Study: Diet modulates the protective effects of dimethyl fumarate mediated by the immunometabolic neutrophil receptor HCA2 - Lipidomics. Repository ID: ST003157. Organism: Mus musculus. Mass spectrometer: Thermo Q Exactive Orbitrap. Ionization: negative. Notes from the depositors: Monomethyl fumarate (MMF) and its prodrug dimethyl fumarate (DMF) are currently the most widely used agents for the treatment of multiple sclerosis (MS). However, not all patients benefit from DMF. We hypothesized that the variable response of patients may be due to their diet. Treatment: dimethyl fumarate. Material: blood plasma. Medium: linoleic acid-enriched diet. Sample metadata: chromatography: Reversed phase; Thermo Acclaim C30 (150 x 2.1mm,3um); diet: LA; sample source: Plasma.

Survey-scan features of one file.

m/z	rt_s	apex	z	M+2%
534.928	815	3.8e4	-	-
1494.909	818	5.0e5	1	42
920.649	818	3.0e5	1	20
529.465	818	1.8e5	-	-
894.665	818	1.3e5	1	-
896.686	818	1.2e5	1	-
844.637	818	1.0e5	-	-
988.636	818	8.0e4	-	-
665.368	818	7.6e4	-	-
1562.895	818	7.4e4	1	-
675.396	818	7.0e4	-	-
676.399	818	6.7e4	-	-
525.433	818	4.3e4	-	-
786.569	820	4.5e5	1	-
612.560	820	1.3e5	1	-
1334.539	820	1.2e5	1	-
566.554	820	8.5e4	-	-
916.652	820	8.0e4	-	-
854.556	820	6.9e4	1	-
1120.544	820	6.5e4	-	-
1188.530	820	5.2e4	-	-
841.620	820	4.1e4	-	-
1256.518	820	3.9e4	1	71
1130.577	823	3.9e5	1	22
1198.565	823	2.7e5	1	23
1266.551	823	1.7e5	1	29
764.562	823	8.0e4	1	-
858.714	823	5.9e4	-	-
1376.511	823	5.8e4	-	-
1147.564	823	5.6e4	-	-
1144.593	823	5.4e4	-	-
1212.583	823	5.3e4	-	-
1470.516	823	5.1e4	-	-
1674.260	823	4.1e4	-	-
862.600	825	3.8e5	1	-
1034.741	825	3.5e5	1	23
609.560	825	3.4e5	1	-
988.735	825	1.3e5	1	-
626.550	825	1.2e5	1	-
1102.728	825	8.8e4	1	-
805.647	825	8.7e4	-	-
1402.526	825	7.0e4	1	-
930.588	825	6.4e4	1	-
1345.499	825	4.1e4	-	-
794.575	827	2.1e5	1	-
563.554	827	1.4e5	1	-
888.630	827	5.8e4	-	-
1079.577	827	5.8e4	-	-
1215.552	827	4.8e4	-	-
896.641	827	4.7e4	-	-
870.626	829	5.6e5	1	-
943.677	829	1.9e5	1	-
800.611	829	9.1e4	-	-
938.614	829	8.8e4	1	-
1011.665	829	8.3e4	1	-
1011.589	829	6.1e4	-	-
1079.649	829	5.5e4	1	-
810.606	829	3.9e4	-	-
1290.521	829	3.8e4	-	-
890.632	831	2.3e5	1	64
688.591	831	1.8e5	1	-
642.587	831	1.4e5	-	-
1183.601	831	1.2e5	1	-
815.666	831	1.1e5	-	-
1251.588	831	1.0e5	1	-
904.573	831	9.6e4	1	-
1355.845	831	9.3e4	1	-
705.582	831	6.3e4	-	-
1319.577	831	6.3e4	1	-
1725.274	831	5.1e4	-	-
1657.286	831	4.9e4	1	-
1193.556	831	4.7e4	-	-
1793.263	831	4.2e4	1	-
1261.543	831	4.1e4	-	-
783.641	834	9.4e5	1	15
780.639	834	8.9e5	1	13
836.585	834	6.4e5	1	-
979.639	834	5.5e5	1	19
1047.627	834	3.4e5	1	19
1646.979	834	3.0e5	1	44
636.596	834	3.0e5	1	-
754.577	834	2.4e5	1	-
1115.613	834	2.4e5	1	17
682.602	834	2.0e5	1	-
1510.902	834	1.4e5	1	-
870.667	834	1.4e5	-	-
894.628	834	1.3e5	-	-
989.595	834	9.3e4	1	-
1057.582	834	7.4e4	1	-
1125.569	834	7.0e4	-	-
699.593	834	5.6e4	-	-
887.691	834	5.2e4	-	-
1129.630	834	4.1e4	-	-
1862.258	834	4.1e4	-	-
1604.867	837	7.8e5	1	38
905.672	837	6.2e5	1	-
1008.724	837	3.9e5	1	24
932.709	837	3.6e5	1	-
1469.395	837	3.5e5	1	-
1672.857	837	2.8e5	1	44
1136.860	837	2.4e5	-	-
1503.389	837	2.3e5	2	-
816.616	837	2.0e5	-	-
673.576	837	1.9e5	1	-
962.718	837	1.8e5	1	-
1571.374	837	1.3e5	-	-
1387.871	837	1.3e5	1	-
1740.845	837	1.1e5	1	-
1571.878	837	1.0e5	-	-
1550.894	837	1.0e5	1	-
902.696	837	1.0e5	-	-
1076.712	837	9.4e4	1	-
1522.809	837	8.1e4	1	-
2282.509	837	7.4e4	1	-
926.918	837	6.8e4	2	-
993.654	837	6.7e4	-	-
892.924	837	6.6e4	2	-
2351.494	837	6.5e4	-	-
1619.886	837	5.0e4	-	-
672.574	837	4.1e4	-	-
1010.588	837	4.1e4	-	-
294.180	837	3.9e4	-	-
610.580	840	8.2e5	1	11
956.670	840	7.4e5	1	15
878.652	840	6.4e5	1	43
656.586	840	5.8e5	1	12
1452.899	840	1.5e5	1	39
1024.659	840	1.5e5	1	-
646.557	840	1.3e5	-	-
762.568	840	5.0e4	1	-
961.411	840	4.8e4	-	-
716.563	840	4.1e4	-	-
734.500	843	1.2e5	-	-
1219.810	843	1.1e5	-	-
624.560	843	7.8e4	-	-
578.554	843	5.7e4	-	-
788.584	846	4.2e5	1	22
828.598	846	4.1e5	1	-
849.674	846	3.1e5	1	-
873.678	846	3.0e5	1	-
846.567	846	2.2e5	1	-
820.612	846	2.0e5	1	-
914.556	846	1.2e5	-	-
706.530	846	1.1e5	-	-
982.543	846	8.5e4	1	-
896.589	846	8.4e4	1	-
856.572	846	6.7e4	-	-
917.662	846	4.9e4	-	-
964.573	846	4.4e4	-	-
1118.521	846	4.2e4	-	-
868.648	849	4.7e5	1	-
1500.920	849	4.1e5	1	35
918.663	849	1.7e5	1	22
864.616	849	9.5e4	1	-
936.634	849	6.8e4	-	-
1568.910	849	4.6e4	1	-
930.655	852	2.8e5	1	19
1265.814	852	2.6e5	1	27
757.625	852	2.3e5	1	14
852.634	852	1.9e5	1	47
820.551	852	1.8e5	1	20
766.579	852	9.7e4	1	-
998.642	852	9.3e4	1	-
888.538	852	8.0e4	-	-
956.528	852	7.0e4	1	-
992.552	852	6.3e4	1	-
1333.802	852	5.6e4	-	-
1024.514	852	4.6e4	-	-
608.565	852	4.1e4	-	-
1092.504	852	3.8e4	-	-
662.612	854	6.8e4	1	-
802.643	854	5.8e4	-	-
1128.530	854	5.6e4	1	-
708.619	854	4.6e4	-	-
756.639	854	4.0e4	-	-
812.585	856	2.2e5	1	-
1178.783	856	9.9e4	1	-
1060.542	856	7.2e4	1	-
1196.518	856	4.9e4	1	-
880.576	856	3.9e4	-	-
914.615	858	7.5e5	1	15
982.602	858	5.0e5	1	16
870.567	858	4.4e5	1	-
786.605	858	4.1e5	1	10
1050.590	858	3.7e5	1	15
952.631	858	3.6e5	1	34
1118.578	858	2.6e5	1	16
938.555	858	2.3e5	1	-
1020.619	858	2.2e5	1	35
869.682	858	1.9e5	1	19
1186.565	858	1.9e5	1	17
1006.539	858	1.6e5	1	-
824.621	858	1.5e5	1	-
1088.606	858	1.3e5	1	50
1254.551	858	1.3e5	1	-
1193.793	858	1.3e5	1	32
1156.594	858	1.0e5	1	46
1074.529	858	1.0e5	1	-
1322.539	858	8.9e4	1	-
1224.581	858	7.6e4	1	37
